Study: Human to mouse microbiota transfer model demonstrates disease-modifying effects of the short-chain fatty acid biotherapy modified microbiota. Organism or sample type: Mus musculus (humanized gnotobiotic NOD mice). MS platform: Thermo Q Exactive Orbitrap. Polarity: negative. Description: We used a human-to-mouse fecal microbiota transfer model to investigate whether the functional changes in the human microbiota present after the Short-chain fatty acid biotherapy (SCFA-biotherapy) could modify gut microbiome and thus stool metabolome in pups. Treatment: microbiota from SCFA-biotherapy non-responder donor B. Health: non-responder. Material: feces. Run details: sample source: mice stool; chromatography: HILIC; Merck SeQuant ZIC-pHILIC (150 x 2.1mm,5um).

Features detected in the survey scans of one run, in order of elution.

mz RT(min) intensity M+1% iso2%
272.161 5.10 7.4e5 - -
195.030 5.10 6.9e5 - -
263.059 5.10 5.6e5 - -
227.140 5.10 5.1e5 - -
320.114 5.10 4.7e5 - -
290.104 5.10 4.5e5 - -
236.092 5.10 4.4e5 - -
292.083 5.10 4.3e5 - -
270.144 5.10 3.6e5 - -
309.062 5.10 3.6e5 - -
271.119 5.10 3.6e5 - -
236.056 5.12 1.8e6 20 -
294.098 5.12 1.2e6 - -
267.051 5.12 1.1e6 - -
377.088 5.12 9.4e5 - -
259.130 5.12 9.3e5 - -
307.083 5.12 8.2e5 - -
343.198 5.12 6.9e5 - -
377.218 5.12 4.0e5 - -
230.103 5.12 3.7e5 - -
299.127 5.12 3.5e5 - -
187.098 5.12 2.9e5 - -
159.103 5.12 2.7e5 - -
297.147 5.14 1.7e6 - -
293.067 5.14 1.6e6 - -
257.067 5.14 1.3e6 - -
311.077 5.14 1.0e6 - -
554.140 5.14 8.8e5 - -
281.067 5.14 6.9e5 - -
329.103 5.14 6.6e5 - -
313.109 5.14 6.0e5 - -
342.115 5.14 4.3e5 - -
235.062 5.14 4.3e5 - -
275.078 5.14 2.6e5 - -
256.065 5.15 2.6e6 - -
378.119 5.15 1.3e6 - -
250.072 5.15 9.0e5 - -
308.114 5.15 7.4e5 - -
297.097 5.15 6.8e5 - -
201.077 5.15 6.4e5 - -
283.082 5.15 6.2e5 - -
163.040 5.15 5.9e5 - -
320.078 5.15 3.4e5 - -
254.067 5.15 2.9e5 - -
304.118 5.15 2.6e5 - -
217.072 5.17 1.1e6 - -
209.082 5.17 9.5e5 - -
192.067 5.17 4.8e5 - -
365.087 5.17 3.7e5 - -
286.093 5.17 3.4e5 - -
215.093 5.17 3.3e5 - -
341.087 5.18 6.9e5 - -
294.154 5.18 4.4e5 - -
193.051 5.18 3.7e5 - -
138.056 5.18 3.4e5 - -
383.098 5.18 2.7e5 - -
509.218 5.18 2.7e5 - -
295.082 5.20 1.6e6 - -
285.062 5.20 8.1e5 - -
270.097 5.20 7.5e5 - -
210.077 5.20 6.1e5 - -
243.051 5.20 5.5e5 - -
208.062 5.20 4.7e5 - -
297.061 5.20 3.7e5 - -
295.228 5.20 2.8e5 - -
293.115 5.20 2.8e5 - -
395.098 5.21 1.3e6 - -
206.082 5.21 3.5e5 - -
169.098 5.21 3.4e5 - -
267.233 5.21 3.0e5 - -
90.971 5.21 2.8e5 - -
131.071 5.23 1.9e6 - -
324.080 5.23 6.0e5 - -
289.129 5.23 3.1e5 - -
286.141 5.23 2.8e5 - -
314.173 5.23 2.7e5 - -
240.088 5.24 7.2e5 - -
269.102 5.24 6.5e5 - -
235.109 5.24 6.4e5 - -
367.162 5.24 2.9e5 - -
235.170 5.24 2.8e5 - -
345.134 5.24 2.6e5 - -
244.083 5.26 1.0e6 - -
405.049 5.26 7.5e5 - -
380.182 5.26 4.5e5 - -
321.098 5.26 3.1e5 - -
188.093 5.26 3.1e5 - -
396.102 5.26 3.0e5 - -
299.056 5.26 2.6e5 - -
322.142 5.27 4.7e5 - -
262.073 5.27 3.7e5 - -
260.114 5.29 5.4e5 - -
380.099 5.29 3.5e5 - -
350.172 5.29 3.1e5 - -
475.372 5.30 2.8e5 - -
424.180 5.30 2.7e5 - -
302.172 5.32 9.1e5 - -
287.186 5.35 1.8e6 18 -
186.077 5.35 9.6e5 - -
563.151 5.35 3.5e5 - -
331.151 5.35 3.3e5 - -
300.109 5.35 3.1e5 - -
225.161 5.35 3.0e5 - -
307.070 5.35 2.9e5 - -
269.139 5.36 1.6e6 - -
259.083 5.36 5.9e5 - -
125.900 5.36 5.8e5 - -
271.071 5.36 3.4e5 - -
216.088 5.36 2.7e5 - -
199.170 5.39 3.2e5 - -
499.306 5.39 2.6e5 - -
361.161 5.41 3.8e5 - -
305.043 5.41 3.3e5 - -
266.067 5.41 3.0e5 - -
191.057 5.41 2.8e5 - -
133.058 5.41 2.6e5 - -
256.118 5.42 1.1e6 - -
332.183 5.42 3.5e5 - -
531.298 5.42 2.9e5 - -
565.283 5.44 3.6e5 - -
277.156 5.44 3.6e5 - -
123.902 5.45 8.8e5 - -
298.069 5.45 5.4e5 - -
319.131 5.47 3.5e5 - -
328.153 5.47 2.8e5 - -
340.104 5.50 2.7e5 - -
94.980 5.51 1.6e6 - -
329.183 5.53 5.1e5 - -
409.222 5.53 2.7e5 - -
143.108 5.56 2.6e5 - -
143.071 5.59 6.2e5 - -
215.129 5.62 3.0e5 - -
307.072 5.67 3.6e5 - -
134.066 5.67 3.0e5 - -
287.150 5.68 2.2e6 - -
267.123 5.68 1.2e6 - -
329.067 5.68 3.0e5 - -
368.135 5.70 3.1e5 - -
284.148 5.70 2.8e5 - -
321.145 5.70 2.6e5 - -
335.125 5.71 2.7e5 - -
291.144 5.73 2.7e5 - -
279.052 5.76 2.9e5 - -
207.103 5.77 3.9e5 - -
121.058 5.77 2.7e5 - -
308.077 5.79 3.0e5 - -
202.108 5.83 3.2e5 - -
237.113 5.86 2.9e5 - -
166.054 5.88 1.0e6 - -
287.057 5.88 3.1e5 - -
351.156 5.88 3.0e5 - -
347.077 5.88 2.9e5 - -
301.144 5.89 7.3e5 - -
409.285 5.89 6.6e5 - -
279.135 5.89 3.5e5 - -
133.058 5.91 3.4e5 - -
281.128 5.94 3.4e5 - -
216.033 5.94 3.2e5 - -
275.078 5.95 2.6e5 - -
305.125 5.97 4.6e5 - -
116.050 5.97 3.5e5 - -
225.041 5.97 3.4e5 - -
316.167 5.97 2.7e5 - -
261.127 5.99 3.4e5 - -
273.098 5.99 2.9e5 - -
393.166 5.99 2.9e5 - -
281.140 5.99 2.6e5 - -
299.056 6.00 3.1e5 - -
338.089 6.00 2.8e5 - -
345.134 6.02 3.3e5 - -
207.067 6.03 2.6e5 - -
301.056 6.05 8.2e5 - -
288.155 6.05 6.7e5 - -
247.119 6.05 4.7e5 - -
315.099 6.05 4.3e5 - -
318.167 6.05 4.1e5 - -
299.076 6.05 3.5e5 - -
298.142 6.05 3.2e5 - -
315.167 6.05 2.7e5 - -
232.063 6.05 2.6e5 - -
190.054 6.06 2.0e6 - -
215.049 6.06 1.1e6 - -
597.145 6.06 5.6e5 - -
270.049 6.06 2.8e5 - -
102.064 6.08 6.1e5 - -
256.082 6.08 5.5e5 - -
153.019 6.08 3.1e5 - -
164.035 6.08 2.9e5 - -
144.045 6.09 7.1e5 - -
228.088 6.09 4.6e5 - -
343.176 6.09 2.9e5 - -
277.072 6.09 2.9e5 - -
130.059 6.09 2.8e5 - -
371.097 6.09 2.8e5 - -
354.119 6.09 2.7e5 - -
397.113 6.09 2.6e5 - -
343.103 6.11 7.4e5 - -
168.067 6.11 2.6e5 - -
237.040 6.12 1.3e6 - -
212.056 6.12 2.9e5 - -
